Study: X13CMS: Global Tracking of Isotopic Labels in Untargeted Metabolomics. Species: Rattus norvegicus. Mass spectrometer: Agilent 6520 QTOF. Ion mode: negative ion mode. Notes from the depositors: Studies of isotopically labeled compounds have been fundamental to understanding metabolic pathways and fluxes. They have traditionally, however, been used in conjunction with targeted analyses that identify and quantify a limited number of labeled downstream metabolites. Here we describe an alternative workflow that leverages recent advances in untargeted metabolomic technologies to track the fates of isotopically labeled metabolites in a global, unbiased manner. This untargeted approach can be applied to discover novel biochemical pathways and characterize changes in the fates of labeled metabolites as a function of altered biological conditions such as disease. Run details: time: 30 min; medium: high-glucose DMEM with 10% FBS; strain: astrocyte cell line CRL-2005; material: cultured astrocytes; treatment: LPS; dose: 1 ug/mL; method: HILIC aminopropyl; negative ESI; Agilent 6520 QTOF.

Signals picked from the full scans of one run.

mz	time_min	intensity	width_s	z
807.434	21.55	2.9e3	11	-
628.529	21.55	2.8e3	10	1
816.389	21.55	2.7e3	10	-
814.389	21.56	5.6e3	13	-
806.403	21.56	3.7e3	14	-
694.474	21.56	3.5e3	12	1
692.477	21.56	2.9e3	14	1
816.398	21.56	2.6e3	9	-
131.045	21.58	5.8e3	62	-
636.516	21.58	4.9e3	13	1
572.567	21.58	2.6e3	13	-
632.522	21.58	2.5e3	10	1
518.603	21.59	1.1e4	16	-
576.562	21.59	1.1e4	14	1
458.648	21.59	9.1e3	17	-
574.564	21.59	7.5e3	14	-
580.555	21.59	6.2e3	14	-
824.372	21.59	4.9e3	13	-
456.652	21.59	3.7e3	19	-
514.608	21.59	3.5e3	17	-
516.606	21.61	8.6e3	16	-
462.642	21.61	7.5e3	17	-
400.690	21.61	7.3e3	19	-
828.366	21.61	6.4e3	14	-
830.365	21.61	4.9e3	12	-
522.597	21.61	4.7e3	17	-
634.519	21.61	4.2e3	15	-
464.639	21.61	3.2e3	13	-
582.552	21.61	2.7e3	12	-
821.413	21.61	2.5e3	9	-
460.645	21.62	1.0e4	17	-
520.600	21.62	8.7e3	16	-
398.693	21.62	3.4e3	22	-
832.369	21.62	3.1e3	16	-
342.732	21.64	9.1e3	26	-
402.687	21.64	7.6e3	21	-
344.729	21.64	7.5e3	25	-
826.368	21.64	7.5e3	13	-
596.532	21.64	5.0e3	21	-
652.491	21.64	4.6e3	14	-
710.449	21.64	3.2e3	20	1
654.489	21.64	3.1e3	10	-
650.494	21.66	4.2e3	17	-
404.684	21.66	4.1e3	22	-
822.376	21.66	2.9e3	8	-
708.453	21.66	2.6e3	15	-
848.344	21.66	2.5e3	17	-
592.536	21.69	9.2e3	17	1
590.539	21.69	6.7e3	18	-
842.342	21.69	6.2e3	15	-
844.339	21.69	5.9e3	16	-
840.345	21.69	4.6e3	13	-
846.340	21.69	4.5e3	16	-
614.518	21.69	3.1e3	6	-
598.529	21.69	2.9e3	7	-
474.622	21.70	7.4e3	27	-
536.574	21.70	7.1e3	22	-
340.735	21.70	5.0e3	28	-
648.492	21.70	2.9e3	9	-
838.350	21.70	2.8e3	16	-
688.453	21.70	2.6e3	5	1
534.577	21.72	9.6e3	22	-
532.580	21.72	6.3e3	23	-
858.316	21.72	5.2e3	23	-
346.725	21.72	4.0e3	29	-
864.318	21.72	2.7e3	21	-
476.619	21.73	9.3e3	25	-
478.616	21.73	7.3e3	29	-
860.314	21.73	5.5e3	20	-
420.658	21.73	4.7e3	37	-
666.468	21.73	4.3e3	23	1
862.313	21.73	3.9e3	24	-
664.471	21.73	2.8e3	13	-
612.503	21.75	5.6e3	34	-
606.513	21.75	5.5e3	29	-
538.571	21.75	4.4e3	21	-
472.625	21.75	2.8e3	29	-
724.426	21.75	2.7e3	23	-
608.510	21.76	8.1e3	22	-
876.287	21.76	5.1e3	23	-
668.466	21.76	4.9e3	22	-
856.321	21.76	4.0e3	20	-
726.422	21.76	3.3e3	19	-
670.461	21.76	3.2e3	22	-
480.613	21.76	3.1e3	29	-
614.502	21.76	3.0e3	15	-
418.661	21.78	7.3e3	38	-
548.554	21.78	6.2e3	40	-
728.422	21.78	2.9e3	14	-
226.815	21.80	1.1e4	88	-
550.551	21.80	8.1e3	36	-
288.767	21.80	7.0e3	50	-
552.548	21.80	6.9e3	36	-
682.443	21.80	3.9e3	35	1
610.506	21.81	7.7e3	31	-
416.664	21.81	6.7e3	39	-
223.033	21.81	5.2e3	10	-
630.476	21.81	2.8e3	55	-
696.422	21.81	2.6e3	47	-
740.399	21.81	2.6e3	37	1
